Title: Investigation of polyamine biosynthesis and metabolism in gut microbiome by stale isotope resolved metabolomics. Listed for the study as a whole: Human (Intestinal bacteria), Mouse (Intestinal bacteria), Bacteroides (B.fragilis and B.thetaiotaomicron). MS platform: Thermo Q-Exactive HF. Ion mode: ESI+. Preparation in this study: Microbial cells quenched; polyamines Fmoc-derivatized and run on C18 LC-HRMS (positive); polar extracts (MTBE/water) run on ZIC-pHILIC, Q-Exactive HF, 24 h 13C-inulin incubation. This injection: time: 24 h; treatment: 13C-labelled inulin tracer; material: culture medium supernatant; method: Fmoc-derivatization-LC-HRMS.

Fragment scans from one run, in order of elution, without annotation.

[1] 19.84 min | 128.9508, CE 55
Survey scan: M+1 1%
55.055 = 0.047
55.935 = 0.219
69.071 = 0.071
78.998 = 0.040
88.113 = 1.000
97.008 = 0.256
120.024 = 0.049
128.951 = 0.071

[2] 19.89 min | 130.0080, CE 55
88.113 = 1.000
97.008 = 0.095

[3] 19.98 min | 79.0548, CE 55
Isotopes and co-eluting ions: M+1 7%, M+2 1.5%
51.024 = 0.038
53.039 = 0.335
55.019 = 0.016
61.011 = 0.035
63.999 = 0.115
72.938 = 0.016
77.039 = 0.045
79.055 = 1.000

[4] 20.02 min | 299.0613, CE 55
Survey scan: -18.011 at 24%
60.905 = 0.102
73.048 = 0.231
91.058 = 1.000
196.776 = 0.101
266.999 = 0.187
267.998 = 0.549
268.997 = 0.576
283.033 = 0.331
284.030 = 0.412
285.028 = 0.267

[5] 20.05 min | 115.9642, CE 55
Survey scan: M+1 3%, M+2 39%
55.055 = 0.190
57.936 = 0.147
59.050 = 0.092
73.930 = 0.053
74.938 = 0.470
75.027 = 0.312
88.076 = 0.043
92.949 = 0.197
93.037 = 1.000
97.008 = 0.085
115.964 = 0.064

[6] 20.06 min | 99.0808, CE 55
50.891 = 0.844
57.449 = 0.854
59.826 = 0.842
62.540 = 1.000

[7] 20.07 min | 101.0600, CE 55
55.953 = 0.814
56.695 = 0.736
57.018 = 1.000
60.030 = 0.828
69.776 = 0.924

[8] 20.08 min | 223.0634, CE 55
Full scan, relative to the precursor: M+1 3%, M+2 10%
91.058 = 1.000
93.037 = 0.094
93.070 = 0.082
114.073 = 0.148
155.974 = 0.141
207.031 = 0.171

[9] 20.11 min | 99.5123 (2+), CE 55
52.201 = 0.792
69.103 = 0.826
70.151 = 0.937
105.595 = 0.967
125.870 = 0.960
189.193 = 1.000

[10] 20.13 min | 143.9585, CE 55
50.432 = 0.749
50.890 = 0.761
80.568 = 1.000
87.614 = 0.857
88.066 = 0.876
91.106 = 0.867
141.650 = 0.901

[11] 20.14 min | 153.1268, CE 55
51.463 = 0.960
55.601 = 0.835
56.479 = 0.782
58.426 = 0.894
61.209 = 0.814
62.459 = 0.907
66.382 = 0.931
83.844 = 0.916
115.798 = 1.000

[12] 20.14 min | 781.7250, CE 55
66.835 = 0.862
91.041 = 0.808
96.907 = 0.813
115.310 = 0.844
263.483 = 0.916
267.108 = 1.000
388.619 = 0.833
394.528 = 0.829

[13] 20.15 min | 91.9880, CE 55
57.641 = 0.995
59.127 = 0.905
66.849 = 0.825
74.062 = 1.000

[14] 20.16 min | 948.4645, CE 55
80.991 = 0.789
203.055 = 0.937
417.759 = 1.000
675.336 = 0.996

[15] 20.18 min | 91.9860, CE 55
51.302 = 0.882
52.849 = 0.941
67.087 = 0.954
87.826 = 1.000

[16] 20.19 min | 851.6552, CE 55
69.033 = 0.694
80.936 = 0.764
109.037 = 0.757
202.091 = 0.749
288.844 = 1.000
308.775 = 0.907
442.380 = 0.853
450.978 = 0.875

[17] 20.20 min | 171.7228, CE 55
52.430 = 0.654
53.714 = 0.679
53.761 = 0.754
66.907 = 1.000
75.204 = 0.687
75.569 = 0.672
78.561 = 0.777
79.517 = 0.751
84.977 = 0.732
124.936 = 0.728

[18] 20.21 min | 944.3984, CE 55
96.045 = 0.763
110.904 = 1.000
136.913 = 0.748
392.092 = 0.876
538.529 = 0.888
626.554 = 0.907
757.906 = 0.939

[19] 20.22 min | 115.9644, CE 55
50.492 = 0.799
55.225 = 0.810
61.904 = 0.790
77.434 = 0.845
110.391 = 1.000

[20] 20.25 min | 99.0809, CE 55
54.067 = 0.612
55.065 = 0.616
60.937 = 0.711
72.930 = 0.671
80.089 = 0.784
85.976 = 0.748
91.057 = 1.000

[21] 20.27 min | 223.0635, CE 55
55.935 = 0.084
73.047 = 0.277
91.058 = 1.000
93.037 = 0.073
93.070 = 0.142
132.958 = 0.091
150.976 = 0.077
166.971 = 0.105
169.035 = 0.282
178.971 = 0.120
207.032 = 0.063
209.011 = 0.488
210.011 = 0.072
214.986 = 0.198

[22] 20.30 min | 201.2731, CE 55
55.055 = 0.091
55.935 = 0.103
57.071 = 0.104
57.936 = 0.114
70.030 = 0.077
90.948 = 0.147
97.008 = 1.000
114.055 = 0.118
114.957 = 0.120
120.024 = 0.150
132.967 = 0.118
146.022 = 0.449
174.054 = 0.140
196.932 = 0.139

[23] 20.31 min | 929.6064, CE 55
180.094 = 0.850
224.028 = 0.856
324.397 = 0.792
416.176 = 0.810
496.142 = 0.914
532.806 = 1.000

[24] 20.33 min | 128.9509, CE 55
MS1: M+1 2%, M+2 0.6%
50.917 = 1.000
53.463 = 0.930
63.258 = 0.935

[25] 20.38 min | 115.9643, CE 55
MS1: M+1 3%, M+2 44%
50.871 = 0.854
59.182 = 0.893
59.859 = 0.877
60.392 = 1.000

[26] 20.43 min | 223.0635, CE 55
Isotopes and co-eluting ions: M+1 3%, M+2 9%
55.935 = 0.058
73.048 = 0.417
91.058 = 0.950
93.037 = 0.059
93.070 = 0.065
155.974 = 0.138
169.035 = 0.176
178.971 = 0.220
191.000 = 0.077
196.976 = 0.055
207.032 = 0.251
209.011 = 1.000
210.010 = 0.056
214.985 = 0.053

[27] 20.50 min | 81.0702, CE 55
53.003 = 0.031
53.039 = 0.215
79.055 = 0.767
81.070 = 1.000

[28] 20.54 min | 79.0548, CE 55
51.024 = 0.030
53.039 = 0.303
55.019 = 0.013
61.012 = 0.013
63.999 = 0.039
77.039 = 0.034
79.055 = 1.000

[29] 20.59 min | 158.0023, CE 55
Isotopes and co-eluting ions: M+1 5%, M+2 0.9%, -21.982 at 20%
55.935 = 0.635
71.930 = 0.087
72.938 = 0.301
78.998 = 0.244
89.940 = 0.061
90.948 = 0.141
97.008 = 1.000
106.992 = 0.213
107.951 = 0.055
125.003 = 0.545
125.961 = 0.053
128.951 = 0.131
135.946 = 0.051
146.961 = 0.095

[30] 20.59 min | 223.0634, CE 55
73.047 = 0.300
91.058 = 0.365
169.035 = 0.159
209.011 = 1.000
210.011 = 0.130
214.986 = 0.100

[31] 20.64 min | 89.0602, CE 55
76.895 = 1.000

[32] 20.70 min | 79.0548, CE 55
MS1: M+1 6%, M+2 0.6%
51.024 = 0.038
53.039 = 0.310
55.019 = 0.015
61.012 = 0.013
63.999 = 0.043
77.039 = 0.032
79.055 = 1.000

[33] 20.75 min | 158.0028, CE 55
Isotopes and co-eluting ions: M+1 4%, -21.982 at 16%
55.935 = 0.640
71.930 = 0.066
72.938 = 0.247
78.998 = 0.213
90.948 = 0.152
97.008 = 1.000
106.992 = 0.210
107.950 = 0.058
125.003 = 0.544
125.961 = 0.086
128.951 = 0.173
135.946 = 0.064
146.961 = 0.096

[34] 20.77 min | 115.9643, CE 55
55.055 = 0.135
57.936 = 0.125
59.050 = 0.068
59.931 = 0.049
62.990 = 0.065
73.930 = 0.103
74.938 = 0.364
75.027 = 0.626
75.926 = 0.072
78.998 = 0.104
92.948 = 0.083
93.037 = 1.000
97.008 = 0.363

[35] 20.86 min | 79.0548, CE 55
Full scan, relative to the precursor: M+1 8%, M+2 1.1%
51.024 = 0.044
53.039 = 0.333
61.011 = 0.015
63.998 = 0.047
77.039 = 0.051
79.055 = 1.000

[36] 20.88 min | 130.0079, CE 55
55.055 = 0.070
55.935 = 0.578
57.936 = 0.071
69.071 = 0.107
71.930 = 0.260
72.938 = 0.111
78.998 = 0.161
88.113 = 1.000
89.940 = 0.098
90.948 = 0.045
97.008 = 0.747
107.951 = 0.114
120.024 = 0.096
125.961 = 0.105

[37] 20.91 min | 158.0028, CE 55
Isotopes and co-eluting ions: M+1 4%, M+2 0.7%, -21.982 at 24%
55.935 = 0.577
71.930 = 0.061
72.938 = 0.279
78.998 = 0.261
89.940 = 0.057
90.948 = 0.118
97.008 = 1.000
106.992 = 0.191
107.951 = 0.059
125.003 = 0.433
125.961 = 0.051
128.951 = 0.122
135.945 = 0.045
146.961 = 0.062

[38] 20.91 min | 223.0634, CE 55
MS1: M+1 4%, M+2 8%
55.935 = 0.051
73.047 = 0.376
91.058 = 0.625
155.974 = 0.040
169.035 = 0.165
178.971 = 0.100
191.000 = 0.044
207.032 = 0.058
209.011 = 1.000
210.011 = 0.130
214.985 = 0.096

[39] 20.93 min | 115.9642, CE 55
55.055 = 0.127
57.936 = 0.069
59.050 = 0.059
73.930 = 0.073
74.938 = 0.164
75.027 = 0.344
75.926 = 0.070
78.998 = 0.052
92.948 = 0.066
93.037 = 1.000
97.008 = 0.356

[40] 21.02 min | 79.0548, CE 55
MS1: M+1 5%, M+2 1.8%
51.024 = 0.040
53.039 = 0.322
55.019 = 0.016
61.012 = 0.014
63.999 = 0.035
77.039 = 0.045
79.055 = 1.000

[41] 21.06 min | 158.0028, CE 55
53.676 = 1.000
63.459 = 0.851
89.913 = 0.964
96.369 = 0.988
115.020 = 0.965

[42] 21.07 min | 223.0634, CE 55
119.028 = 0.846
120.106 = 0.925
131.968 = 0.857
152.087 = 1.000

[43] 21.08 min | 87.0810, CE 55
63.439 = 1.000
72.872 = 0.975
77.303 = 0.976

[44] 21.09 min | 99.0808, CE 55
96.620 = 1.000

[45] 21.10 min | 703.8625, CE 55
84.499 = 0.890
84.540 = 0.960
84.639 = 0.890
103.628 = 0.933
134.731 = 0.857
135.329 = 0.955
138.870 = 0.913
170.266 = 0.839
230.614 = 0.895
295.085 = 0.971
424.881 = 1.000

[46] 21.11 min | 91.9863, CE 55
51.075 = 1.000
51.914 = 0.749
57.930 = 0.853
58.048 = 0.832
61.973 = 0.821
62.090 = 0.906
85.997 = 0.944

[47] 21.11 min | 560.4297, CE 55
65.035 = 0.856
67.679 = 0.869
84.818 = 0.857
89.372 = 0.869
92.034 = 0.961
177.819 = 1.000

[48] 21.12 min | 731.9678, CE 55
56.243 = 0.683
56.871 = 0.618
94.429 = 0.741
113.427 = 0.904
149.371 = 1.000
184.408 = 0.766
204.603 = 0.834
415.958 = 0.933

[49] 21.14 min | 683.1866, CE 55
55.272 = 0.916
60.152 = 0.934
83.338 = 0.851
107.355 = 0.926
120.131 = 0.845
180.844 = 0.980
205.402 = 0.955
302.626 = 1.000

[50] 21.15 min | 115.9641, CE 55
52.758 = 0.867
69.386 = 1.000
80.088 = 0.806
84.720 = 0.869

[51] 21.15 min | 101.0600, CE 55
54.834 = 0.884
58.982 = 0.895
63.319 = 0.944
67.479 = 0.829
68.710 = 0.929
90.718 = 1.000

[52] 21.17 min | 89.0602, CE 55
76.248 = 0.974
84.098 = 1.000

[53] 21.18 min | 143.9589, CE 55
62.456 = 0.980
63.296 = 0.965
96.667 = 1.000
102.304 = 0.941

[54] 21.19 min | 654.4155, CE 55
79.870 = 0.812
94.879 = 0.733
143.063 = 0.753
144.049 = 0.845
283.732 = 0.849
377.216 = 0.961
500.846 = 0.872
506.499 = 0.786
539.166 = 1.000

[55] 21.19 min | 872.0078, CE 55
159.814 = 0.780
203.121 = 0.682
239.251 = 1.000
239.894 = 0.745
246.814 = 0.832
254.899 = 0.832
585.579 = 0.942

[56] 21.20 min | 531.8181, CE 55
69.996 = 0.810
77.034 = 0.880
120.115 = 0.920
221.169 = 0.923
260.079 = 1.000
377.352 = 0.821

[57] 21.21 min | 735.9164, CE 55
77.007 = 1.000
82.910 = 0.700
191.088 = 0.786
366.416 = 0.943
385.751 = 0.760
547.410 = 0.842
554.000 = 0.917

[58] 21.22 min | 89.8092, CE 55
53.670 = 0.936
54.222 = 0.840
54.261 = 0.851
62.513 = 1.000
75.987 = 0.961

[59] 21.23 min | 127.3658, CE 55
54.602 = 0.742
64.971 = 0.814
76.383 = 0.698
84.477 = 0.733
89.521 = 0.845
92.391 = 0.794
95.329 = 1.000
98.525 = 0.866
100.671 = 0.877

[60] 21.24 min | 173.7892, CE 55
56.739 = 0.693
60.165 = 0.653
61.915 = 0.617
69.311 = 0.651
78.607 = 0.750
98.429 = 0.773
119.573 = 1.000

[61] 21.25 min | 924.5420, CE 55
268.863 = 0.935
270.785 = 0.994
298.135 = 1.000
448.786 = 0.821
572.408 = 0.903

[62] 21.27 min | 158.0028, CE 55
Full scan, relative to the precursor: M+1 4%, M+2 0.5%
55.935 = 0.422
60.987 = 0.047
71.930 = 0.046
72.938 = 0.201
78.998 = 0.325
90.948 = 0.086
97.008 = 1.000
106.992 = 0.240
107.951 = 0.042
125.003 = 0.465
128.951 = 0.076
146.961 = 0.048

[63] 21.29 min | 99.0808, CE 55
60.259 = 0.776
60.507 = 0.810
69.209 = 0.788
90.130 = 0.939
93.744 = 1.000

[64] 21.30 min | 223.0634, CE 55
59.191 = 0.812
113.387 = 1.000

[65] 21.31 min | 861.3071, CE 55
63.296 = 0.692
73.664 = 0.774
101.860 = 0.896
168.673 = 0.768
168.981 = 1.000
192.356 = 0.842
405.593 = 0.878

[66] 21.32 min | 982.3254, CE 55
147.184 = 0.877
251.076 = 0.929
323.981 = 0.924
407.052 = 0.874
831.271 = 0.936
846.288 = 0.934
911.670 = 1.000

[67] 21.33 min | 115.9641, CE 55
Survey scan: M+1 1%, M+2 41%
55.055 = 0.123
57.936 = 0.141
59.050 = 0.052
59.931 = 0.050
60.987 = 0.049
73.930 = 0.113
74.938 = 0.316
75.027 = 0.340
75.926 = 0.073
78.998 = 0.233
92.949 = 0.079
93.037 = 0.852
97.008 = 1.000
115.964 = 0.046

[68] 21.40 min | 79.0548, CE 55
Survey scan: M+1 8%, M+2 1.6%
51.024 = 0.034
53.039 = 0.298
55.019 = 0.015
61.011 = 0.017
63.998 = 0.048
77.039 = 0.036
79.055 = 1.000

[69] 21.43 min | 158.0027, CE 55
58.855 = 0.965
130.375 = 1.000

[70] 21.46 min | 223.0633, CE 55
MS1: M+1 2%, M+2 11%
73.047 = 0.339
91.058 = 0.564
93.070 = 0.055
155.974 = 0.048
169.035 = 0.110
178.971 = 0.165
207.031 = 0.112
209.011 = 1.000
210.012 = 0.126

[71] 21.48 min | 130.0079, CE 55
52.678 = 0.931
54.343 = 0.910
62.945 = 0.857
91.428 = 0.929
111.502 = 1.000

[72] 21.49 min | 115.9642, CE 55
55.055 = 0.115
57.936 = 0.153
59.050 = 0.048
59.931 = 0.063
73.930 = 0.108
74.938 = 0.212
75.027 = 0.229
75.926 = 0.081
78.998 = 0.066
81.001 = 0.058
92.949 = 0.185
93.037 = 1.000
97.008 = 0.647
110.959 = 0.061

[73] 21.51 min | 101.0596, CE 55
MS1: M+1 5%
51.373 = 0.779
55.876 = 1.000
55.948 = 0.941
61.191 = 0.856
90.179 = 0.893

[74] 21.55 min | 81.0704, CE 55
51.775 = 1.000
58.278 = 0.796
60.032 = 0.865
69.370 = 0.865

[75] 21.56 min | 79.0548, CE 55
50.016 = 0.015
51.024 = 0.024
53.039 = 0.299
55.019 = 0.018
57.936 = 0.016
61.011 = 0.017
63.999 = 0.059
74.938 = 0.014
77.039 = 0.048
79.055 = 1.000

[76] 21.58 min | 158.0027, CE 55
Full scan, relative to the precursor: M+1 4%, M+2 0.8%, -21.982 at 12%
55.935 = 0.458
71.930 = 0.057
72.938 = 0.234
78.998 = 0.354
89.940 = 0.047
90.948 = 0.078
97.008 = 1.000
106.992 = 0.232
107.951 = 0.046
125.003 = 0.420
125.961 = 0.040
128.951 = 0.096
135.945 = 0.040
146.961 = 0.057

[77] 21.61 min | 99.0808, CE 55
58.019 = 0.925
60.936 = 1.000
75.847 = 0.990

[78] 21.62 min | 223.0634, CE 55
51.582 = 0.883
51.877 = 0.803
60.699 = 0.787
65.727 = 0.991
72.749 = 0.842
96.879 = 0.916
115.266 = 0.977
173.352 = 0.911
185.252 = 1.000

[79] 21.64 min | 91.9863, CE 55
57.411 = 0.905
61.958 = 0.893
64.786 = 0.911
66.435 = 0.957
68.573 = 0.909
74.093 = 1.000
74.764 = 0.892

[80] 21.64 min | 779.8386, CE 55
56.090 = 0.688
57.504 = 0.733
90.093 = 1.000
114.836 = 0.804
142.422 = 0.946
187.469 = 0.975
411.689 = 0.963

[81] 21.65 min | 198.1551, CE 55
50.406 = 0.689
51.158 = 0.626
53.880 = 0.583
60.674 = 0.699
60.871 = 0.917
71.602 = 0.833
75.811 = 0.950
76.277 = 0.823
77.512 = 0.771
85.519 = 0.965
109.032 = 1.000

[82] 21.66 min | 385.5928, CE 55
58.992 = 0.751
79.926 = 0.889
125.950 = 0.895
341.056 = 1.000
351.257 = 0.900
376.354 = 0.924

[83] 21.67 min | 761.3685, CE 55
162.209 = 0.824
178.055 = 0.893
215.181 = 0.845
266.283 = 0.913
437.339 = 1.000
588.441 = 0.834
605.395 = 0.920

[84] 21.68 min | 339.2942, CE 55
57.024 = 0.801
68.033 = 1.000
70.804 = 0.757
71.560 = 0.873
76.518 = 0.863
90.570 = 0.890
153.421 = 0.968
278.943 = 0.946

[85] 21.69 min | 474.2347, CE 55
90.106 = 0.834
188.922 = 0.906
277.906 = 1.000
424.259 = 0.931

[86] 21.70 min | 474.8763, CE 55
60.104 = 0.747
61.228 = 0.761
64.440 = 0.936
88.805 = 0.811
89.746 = 0.944
92.247 = 0.820
113.441 = 0.877
122.722 = 0.801
155.936 = 0.815
187.170 = 0.815
408.438 = 1.000

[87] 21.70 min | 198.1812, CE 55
62.319 = 1.000
66.277 = 0.785
66.822 = 0.814
78.150 = 0.826
93.259 = 0.956
102.730 = 0.824
129.747 = 0.971
148.239 = 0.903

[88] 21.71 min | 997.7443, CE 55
103.962 = 0.771
119.899 = 0.708
145.120 = 0.797
381.004 = 1.000
868.389 = 0.844

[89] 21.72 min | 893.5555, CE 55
84.005 = 0.669
398.881 = 0.896
628.971 = 0.894
714.759 = 1.000

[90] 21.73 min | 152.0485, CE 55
51.484 = 0.842
53.492 = 0.755
59.422 = 1.000
62.687 = 0.902
66.894 = 0.896
79.530 = 0.826
87.205 = 0.898
99.099 = 0.865

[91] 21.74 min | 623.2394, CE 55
71.950 = 0.792
81.093 = 0.844
104.082 = 0.854
152.804 = 1.000
248.072 = 0.956
